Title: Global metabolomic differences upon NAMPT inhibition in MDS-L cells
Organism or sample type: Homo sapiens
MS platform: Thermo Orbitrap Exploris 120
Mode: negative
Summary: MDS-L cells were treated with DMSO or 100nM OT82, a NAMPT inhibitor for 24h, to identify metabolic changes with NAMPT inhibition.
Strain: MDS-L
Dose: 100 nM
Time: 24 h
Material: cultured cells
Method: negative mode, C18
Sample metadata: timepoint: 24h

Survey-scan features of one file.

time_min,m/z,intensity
3.74,104.954,4.5e4
3.74,345.119,4.1e4
3.74,273.171,3.8e4
3.75,134.866,3.8e5
3.75,165.019,3.7e5
3.75,299.099,3.6e5
3.75,201.077,3.2e5
3.75,203.056,2.2e5
3.75,152.986,1.9e5
3.75,227.093,1.9e5
3.75,285.083,1.8e5
3.75,143.071,1.8e5
3.75,243.087,1.8e5
3.75,287.114,1.7e5
3.75,161.100,1.6e5
3.75,467.287,1.5e5
3.75,72.993,1.5e5
3.75,247.082,1.5e5
3.75,140.986,1.4e5
3.75,129.019,1.3e5
3.75,331.140,1.1e5
3.75,139.038,1.1e5
3.75,289.093,1.1e5
3.75,301.129,1.0e5
3.75,289.129,9.3e4
3.75,331.013,9.1e4
3.75,84.951,8.4e4
3.75,317.161,7.8e4
3.75,114.020,7.3e4
3.75,183.066,7.2e4
3.75,345.155,7.1e4
3.75,171.030,7.1e4
3.75,136.991,7.0e4
3.75,200.986,6.3e4
3.75,702.596,6.0e4
3.75,303.145,5.9e4
3.75,127.077,5.8e4
3.75,331.176,5.7e4
3.75,286.987,5.5e4
3.75,233.067,5.4e4
3.75,277.129,4.2e4
3.75,273.062,3.8e4
3.75,611.383,3.7e4
3.75,137.024,3.6e4
3.75,94.981,3.8e5
3.75,248.080,3.0e5
3.75,273.098,2.9e5
3.75,103.004,2.8e5
3.75,259.119,2.8e5
3.75,257.103,2.4e5
3.75,187.061,2.2e5
3.75,168.034,1.9e5
3.75,189.041,1.8e5
3.75,121.030,1.8e5
3.75,138.971,1.6e5
3.75,217.108,1.6e5
3.75,213.077,1.6e5
3.75,73.030,1.5e5
3.75,189.077,1.4e5
3.75,171.066,1.4e5
3.75,425.185,1.4e5
3.75,259.082,1.4e5
3.75,133.051,1.3e5
3.75,885.550,1.3e5
3.75,271.119,1.2e5
3.75,275.114,1.2e5
3.75,170.007,1.1e5
3.75,883.534,1.1e5
3.75,271.082,1.1e5
3.75,836.543,1.0e5
3.75,201.040,1.0e5
3.75,577.432,1.0e5
3.75,196.023,9.7e4
3.75,303.109,9.3e4
3.75,345.028,8.9e4
3.75,433.335,8.8e4
3.75,247.119,8.1e4
3.75,181.014,8.0e4
3.75,143.035,7.9e4
3.75,169.051,7.1e4
3.75,453.271,7.1e4
3.75,145.087,7.0e4
3.75,260.971,6.9e4
3.75,269.103,6.8e4
3.75,145.014,6.6e4
3.75,213.113,6.4e4
3.75,257.067,6.3e4
3.75,302.981,6.2e4
3.75,285.098,6.1e4
3.75,163.061,6.0e4
3.75,237.099,5.7e4
3.75,299.114,5.6e4
3.75,191.056,5.5e4
3.75,196.028,5.4e4
3.75,343.140,5.4e4
3.75,373.023,5.3e4
3.75,315.109,5.2e4
3.75,160.062,5.1e4
3.75,130.051,5.1e4
3.75,714.508,4.3e4
3.75,269.249,4.2e4
3.75,271.155,4.2e4
3.75,333.119,4.1e4
3.75,177.056,4.1e4
3.75,211.059,4.0e4
3.75,188.056,3.9e4
3.75,343.176,3.6e4
3.76,887.566,3.5e5
3.76,210.038,2.8e5
3.76,417.341,2.5e5
3.76,227.961,2.3e5
3.76,185.043,2.2e5
3.76,185.082,1.9e5
3.76,83.025,1.9e5
3.76,341.109,1.7e5
3.76,861.550,1.6e5
3.76,215.056,1.4e5
3.76,241.108,1.3e5
3.76,516.391,1.3e5
3.76,231.124,1.3e5
3.76,116.035,1.2e5
3.76,810.529,1.1e5
3.76,199.098,1.1e5
3.76,863.565,1.0e5
3.76,87.020,1.0e5
3.76,459.045,9.8e4
3.76,132.030,9.7e4
3.76,329.161,9.3e4
3.76,474.388,8.2e4
3.76,211.098,7.7e4
3.76,131.071,7.7e4
3.76,245.139,7.3e4
3.76,170.046,7.1e4
3.76,233.103,7.0e4
3.76,99.045,7.0e4
3.76,299.150,7.0e4
3.76,261.134,6.8e4
3.76,130.931,6.8e4
3.76,786.529,6.5e4
3.76,205.072,6.2e4
3.76,409.311,6.0e4
3.76,347.171,5.5e4
3.76,83.050,5.4e4
3.76,225.113,5.3e4
3.76,348.203,4.8e4
3.76,93.001,4.7e4
3.76,242.958,3.9e4
3.76,156.001,3.6e4
3.76,764.524,2.1e5
3.76,137.036,1.9e5
3.76,167.837,1.7e5
3.76,229.108,1.6e5
3.76,243.124,1.5e5
3.76,789.548,1.5e5
3.76,161.936,1.4e5
3.76,738.508,1.3e5
3.76,701.594,1.3e5
3.76,392.309,1.3e5
3.76,449.295,1.2e5
3.76,835.534,1.1e5
3.76,812.545,1.1e5
3.76,401.130,1.1e5
3.76,315.145,9.5e4
3.76,403.325,9.4e4
3.76,377.086,9.2e4
3.76,317.124,9.0e4
3.76,241.217,8.1e4
3.76,219.087,7.6e4
3.76,687.579,7.4e4
3.76,579.357,7.3e4
3.76,281.249,7.0e4
3.76,876.506,6.9e4
3.76,761.516,6.8e4
3.76,207.106,6.1e4
3.76,301.166,6.0e4
3.76,618.485,5.9e4
3.76,333.156,4.9e4
3.76,387.114,4.8e4
3.76,383.317,4.6e4
3.76,431.229,3.9e4
3.76,357.192,3.8e4
3.76,417.322,3.7e4
3.77,766.539,2.8e5
3.77,155.874,1.3e5
3.77,257.139,9.9e4
3.77,285.134,7.4e4
3.77,144.923,7.3e4
3.77,774.546,6.8e4
3.77,259.155,6.4e4
3.77,886.553,6.3e4
3.77,359.171,5.3e4
3.77,171.048,4.6e4
3.77,407.265,4.4e4
3.77,403.197,3.8e4
3.77,748.529,2.3e5
3.77,720.498,1.6e5
3.77,746.513,1.4e5
3.77,778.560,9.4e4
3.77,834.529,9.3e4
3.77,826.560,5.7e4
3.77,287.150,5.5e4
3.77,788.545,3.4e5
3.77,760.513,1.7e5
3.77,208.935,1.1e5
3.77,838.561,7.6e4
3.77,694.482,6.2e4
3.77,167.033,5.7e4
3.77,866.592,5.0e4
3.77,764.545,4.1e4
3.77,762.528,3.9e4
3.78,187.098,3.8e5
3.78,792.576,3.4e5
3.78,464.375,1.8e5
3.78,804.576,1.5e5
3.78,840.576,1.5e5
3.78,790.561,1.3e5
3.78,75.009,1.3e5
3.78,844.608,1.2e5
3.78,816.576,1.1e5
3.78,868.607,7.9e4
3.78,210.931,6.9e4
3.78,733.550,6.9e4
3.78,871.691,5.2e4
3.78,830.592,4.4e4
3.78,194.989,3.9e4
3.78,215.033,3.8e4
3.78,776.545,3.7e4
3.78,747.566,3.7e4
3.78,121.944,2.6e4
3.78,164.929,1.3e5
3.78,472.339,8.5e4
3.78,287.994,6.3e4
3.78,761.582,4.6e4
3.78,227.054,4.6e4
3.78,461.375,4.0e4
3.78,171.947,3.2e4
3.79,146.966,3.9e5
3.79,223.020,3.4e5
3.79,180.957,3.1e5
3.79,156.991,2.6e5
3.79,174.002,2.3e5
3.79,124.002,2.2e5
3.79,305.023,2.2e5
3.79,156.912,2.2e5
3.79,171.028,2.0e5
3.79,217.003,1.8e5
3.79,188.018,1.8e5
3.79,291.007,1.4e5
3.79,201.113,1.4e5
3.79,98.907,1.3e5
3.79,177.968,1.0e5
3.79,316.979,9.9e4
3.79,387.026,9.0e4
3.79,209.004,9.0e4
3.79,230.028,8.9e4
3.79,136.967,8.8e4
3.79,317.977,8.7e4
3.79,217.960,8.2e4
3.79,218.958,8.1e4
3.79,220.960,6.8e4
3.79,166.927,6.8e4
3.79,146.908,6.6e4
3.79,157.012,6.6e4
3.79,358.995,6.1e4
3.79,271.940,6.0e4
3.79,142.975,5.9e4
3.79,129.976,5.8e4
3.79,159.103,5.5e4
3.79,122.025,5.2e4
3.79,202.987,4.6e4
3.79,138.965,4.5e4
3.79,179.919,2.8e4
3.79,269.889,2.9e5
3.79,271.888,2.4e5
3.79,227.794,2.0e5
3.79,187.839,1.8e5
3.79,149.061,1.6e5
3.79,182.955,1.6e5
3.79,189.838,1.4e5
3.79,173.118,1.3e5
3.79,157.087,1.2e5
3.79,138.860,1.2e5
3.79,373.011,8.9e4
3.79,526.294,8.8e4
3.79,112.923,8.3e4
3.79,229.145,8.2e4
3.79,238.969,8.1e4
3.79,215.129,7.8e4
3.79,422.328,7.8e4
3.79,315.181,7.1e4
3.79,211.884,6.7e4
3.79,251.838,6.5e4
3.79,347.003,5.5e4
3.79,122.951,4.8e4
3.79,183.103,4.3e4
3.79,482.254,3.7e4
3.79,148.907,3.5e4
3.79,88.040,3.2e4
3.79,385.307,2.6e4
3.80,272.883,3.9e5
3.80,436.343,3.7e5
3.80,238.877,3.4e5
3.80,149.945,3.1e5
3.80,216.830,2.8e5
3.80,199.897,2.8e5
3.80,274.879,2.4e5
3.80,265.148,2.3e5
3.80,103.957,2.3e5
3.80,127.897,2.2e5
3.80,197.901,2.0e5
3.80,185.118,1.8e5
3.80,89.941,1.3e5
3.80,243.160,1.3e5
3.80,336.776,1.2e5
3.80,105.955,1.2e5
3.80,297.153,1.1e5
3.80,501.665,9.8e4
3.80,429.333,7.8e4
3.80,240.876,7.6e4
3.80,187.134,7.5e4
3.80,227.129,7.0e4
3.80,514.673,7.0e4
3.80,343.212,6.4e4
3.80,232.925,6.3e4
3.80,91.939,6.1e4
3.80,130.087,5.9e4
3.80,218.828,4.9e4
3.80,125.899,3.3e5
3.80,242.176,3.3e5
3.80,311.169,2.8e5
3.80,162.931,2.4e5
3.80,118.927,2.3e5
3.80,174.954,1.3e5
3.80,352.856,1.2e5
3.80,354.852,1.1e5
3.80,178.945,1.0e5
3.80,433.344,8.9e4
3.80,161.914,7.6e4
3.80,154.947,7.5e4
3.80,271.192,7.3e4
3.80,199.134,7.2e4
3.80,346.056,5.9e4
3.80,254.872,5.2e4
3.80,759.566,4.6e4
3.80,142.980,4.1e4
3.80,211.134,4.1e4
3.80,239.129,4.0e4
3.80,254.961,3.7e4
3.80,177.949,2.6e4
3.81,98.972,3.9e5
3.81,213.150,2.6e5
3.81,176.949,2.3e5
3.81,172.958,2.3e5
3.81,238.913,2.2e5
3.81,325.184,1.6e5
3.81,203.869,1.5e5
3.81,103.004,1.3e5
3.81,205.867,1.3e5
3.81,236.916,9.3e4
3.81,122.970,8.9e4
3.81,285.207,8.6e4
3.81,119.035,8.6e4
3.81,237.916,7.0e4
3.81,215.165,6.9e4
3.81,163.941,6.6e4
3.81,252.874,5.5e4
3.81,290.903,5.4e4
3.81,158.993,4.4e4
3.81,129.092,4.3e4
3.81,502.294,4.0e4
3.81,282.948,3.8e4
3.81,299.187,3.2e4
3.81,96.976,2.2e5
3.81,156.997,1.1e5
3.81,165.019,9.4e4
3.81,313.239,7.6e4
3.81,241.075,7.0e4
3.81,219.864,6.8e4
3.81,227.165,6.3e4
3.81,200.945,6.1e4
3.81,299.044,6.0e4
3.81,147.030,5.2e4
3.81,283.192,4.6e4
3.81,299.223,4.3e4
3.81,311.223,4.0e4
3.81,229.181,3.1e4
3.81,164.072,2.9e4
3.81,232.091,2.6e4
3.81,287.186,2.5e4
3.82,143.108,9.5e4
3.82,243.197,6.1e4
3.82,205.072,3.5e4
3.82,328.984,3.4e4
3.82,157.123,3.2e5
3.82,116.934,3.0e5
3.82,327.254,9.5e4
3.82,146.926,8.6e4
3.82,241.181,6.3e4
3.82,148.924,4.4e4
3.82,329.233,2.7e4
